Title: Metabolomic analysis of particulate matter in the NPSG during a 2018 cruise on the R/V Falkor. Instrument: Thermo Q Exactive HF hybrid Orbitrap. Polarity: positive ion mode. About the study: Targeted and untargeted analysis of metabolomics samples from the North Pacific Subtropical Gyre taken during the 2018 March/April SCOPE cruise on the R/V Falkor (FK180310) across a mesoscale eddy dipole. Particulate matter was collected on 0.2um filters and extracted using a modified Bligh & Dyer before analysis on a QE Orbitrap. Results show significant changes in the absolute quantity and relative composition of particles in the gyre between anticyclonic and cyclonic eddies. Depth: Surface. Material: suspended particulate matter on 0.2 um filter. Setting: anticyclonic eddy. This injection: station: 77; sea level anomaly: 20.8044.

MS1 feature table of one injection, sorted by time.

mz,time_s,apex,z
102.975,46,4.9e4,-
162.929,47,7.7e4,-
318.028,48,7.1e4,-
387.200,48,6.7e4,-
93.041,49,6.7e4,-
409.262,49,6.4e4,-
202.922,50,1.4e5,-
404.228,50,6.9e4,-
542.857,50,6.8e4,-
196.097,50,6.8e4,-
295.115,50,6.6e4,-
418.280,50,6.2e4,-
224.128,50,5.8e4,-
101.071,50,5.5e4,-
119.090,50,5.4e4,-
211.095,51,8.0e4,-
337.205,53,7.5e4,-
355.173,53,6.2e4,-
197.154,53,5.6e4,-
294.952,53,2.3e5,-
187.945,53,2.1e5,-
424.852,53,8.4e4,-
239.089,53,7.1e4,-
427.231,53,5.6e4,-
434.239,53,5.0e4,-
283.115,54,1.8e5,-
136.112,54,1.2e5,-
157.170,54,6.3e4,-
280.263,54,6.2e4,-
462.306,54,5.9e4,-
446.275,54,5.7e4,-
250.129,54,5.7e4,-
161.096,54,5.2e4,-
226.180,54,5.1e4,-
87.056,55,5.4e4,-
99.092,56,6.0e4,-
347.226,56,5.4e4,-
226.144,56,5.1e4,-
357.152,57,5.8e4,-
185.154,58,5.6e4,-
81.045,59,1.3e5,-
231.116,59,5.9e4,-
367.173,59,5.2e4,-
478.301,60,6.2e4,-
351.220,60,6.1e4,-
432.259,60,6.0e4,-
253.180,60,5.4e4,-
153.102,61,5.2e4,-
138.055,62,4.9e4,-
268.154,63,5.4e4,-
73.532,64,5.7e4,-
183.113,64,5.1e4,-
329.195,65,4.6e4,-
309.131,66,6.4e4,-
325.201,66,6.3e4,-
137.107,66,6.0e4,-
234.077,67,1.6e5,-
152.082,67,5.3e4,-
183.138,67,4.9e4,-
319.195,68,6.1e4,-
315.142,68,5.1e4,-
101.108,69,4.8e4,-
139.086,70,5.9e4,-
321.210,71,5.3e4,-
118.123,72,5.0e4,-
446.275,73,5.5e4,-
251.164,73,5.3e4,-
113.071,73,5.0e4,-
350.254,74,5.4e4,-
126.092,74,4.7e4,-
226.107,75,6.1e4,-
228.131,75,5.1e4,-
261.133,75,4.4e4,-
138.055,77,4.8e4,-
229.107,77,4.6e4,-
131.107,78,5.3e4,-
83.050,78,5.3e4,-
179.143,78,5.1e4,-
136.076,79,7.4e4,-
244.191,79,4.8e4,-
84.056,79,4.5e4,-
187.144,80,5.0e4,-
351.220,80,4.9e4,-
350.181,81,7.2e4,-
355.173,82,5.5e4,-
240.123,82,4.8e4,-
169.050,83,4.9e4,-
335.190,83,4.5e4,-
111.067,84,4.8e4,-
140.143,84,4.6e4,-
422.239,84,5.8e4,-
321.211,84,5.4e4,-
367.173,84,5.0e4,-
357.190,85,5.7e4,-
383.205,85,5.6e4,-
140.107,88,5.0e4,-
84.056,89,5.5e4,-
381.189,89,5.4e4,-
448.254,89,4.8e4,-
391.284,90,1.0e5,-
325.201,90,5.9e4,-
227.090,90,5.2e4,-
292.139,90,5.1e4,-
87.056,90,5.1e4,-
137.060,90,5.0e4,-
390.212,91,6.8e4,-
432.259,91,5.9e4,-
73.532,91,5.6e4,-
157.170,91,5.2e4,-
122.071,91,4.8e4,-
478.301,91,4.8e4,-
332.170,92,5.4e4,-
179.143,92,5.4e4,-
101.108,92,4.9e4,-
381.231,92,4.7e4,-
247.167,93,6.0e4,-
226.107,93,5.5e4,-
318.028,93,5.1e4,-
183.113,93,4.9e4,-
307.195,94,4.8e4,-
432.239,96,6.7e4,-
415.212,96,6.0e4,-
434.239,96,5.8e4,-
357.152,96,5.3e4,-
271.190,96,5.2e4,-
118.123,96,4.6e4,-
251.164,97,6.3e4,-
187.144,97,6.2e4,-
362.254,97,5.5e4,-
329.195,97,5.1e4,-
300.217,98,6.9e4,-
228.196,99,1.9e5,-
255.159,99,1.9e5,-
163.075,99,8.5e4,-
192.138,99,6.8e4,-
253.180,99,5.8e4,-
96.089,99,4.8e4,-
422.238,99,4.6e4,-
98.985,100,1.4e5,-
221.154,100,5.7e4,-
295.190,100,5.6e4,-
173.081,100,5.6e4,-
268.155,100,5.3e4,-
309.168,100,5.2e4,-
211.109,101,7.1e4,-
363.221,101,6.6e4,-
194.085,101,5.9e4,-
321.211,101,4.4e4,-
272.170,102,2.1e5,-
225.149,102,6.9e4,-
221.117,102,5.4e4,-
143.070,102,5.4e4,-
200.165,102,5.3e4,-
149.060,103,1.0e5,-
138.055,103,4.6e4,-
163.133,103,4.5e4,-
183.138,104,6.8e4,-
520.333,105,6.9e4,-
191.107,106,6.2e4,-
155.107,107,3.4e5,-
476.307,107,1.6e5,-
185.154,107,6.2e4,-
247.167,107,5.4e4,-
319.195,107,4.9e4,-
202.107,107,4.7e4,-
230.175,107,4.6e4,-
193.144,108,9.3e4,-
217.191,108,8.1e4,-
235.133,108,4.8e4,-
464.286,108,4.5e4,-
99.092,109,1.8e5,-
462.270,109,4.8e4,-
266.173,110,2.0e5,-
289.249,110,1.4e5,-
198.185,110,6.3e4,-
362.254,110,5.2e4,-
126.092,110,4.6e4,-
158.118,111,1.4e5,-
167.118,111,5.5e4,-
327.201,112,1.7e5,-
239.164,112,6.9e4,-
207.138,113,6.0e4,-
434.239,113,4.9e4,-
305.157,113,9.3e4,-
227.212,113,6.8e4,-
222.149,113,6.4e4,-
295.115,113,5.2e4,-
167.107,114,2.4e5,-
266.160,114,6.4e4,-
221.117,114,6.0e4,-
385.110,115,9.4e4,-
174.149,115,5.9e4,-
332.243,115,5.4e4,-
83.050,115,5.2e4,-
355.174,115,5.1e4,-
156.138,115,5.0e4,-
212.165,116,1.9e5,-
230.175,116,1.6e5,-
224.128,116,8.4e4,-
149.133,116,7.6e4,-
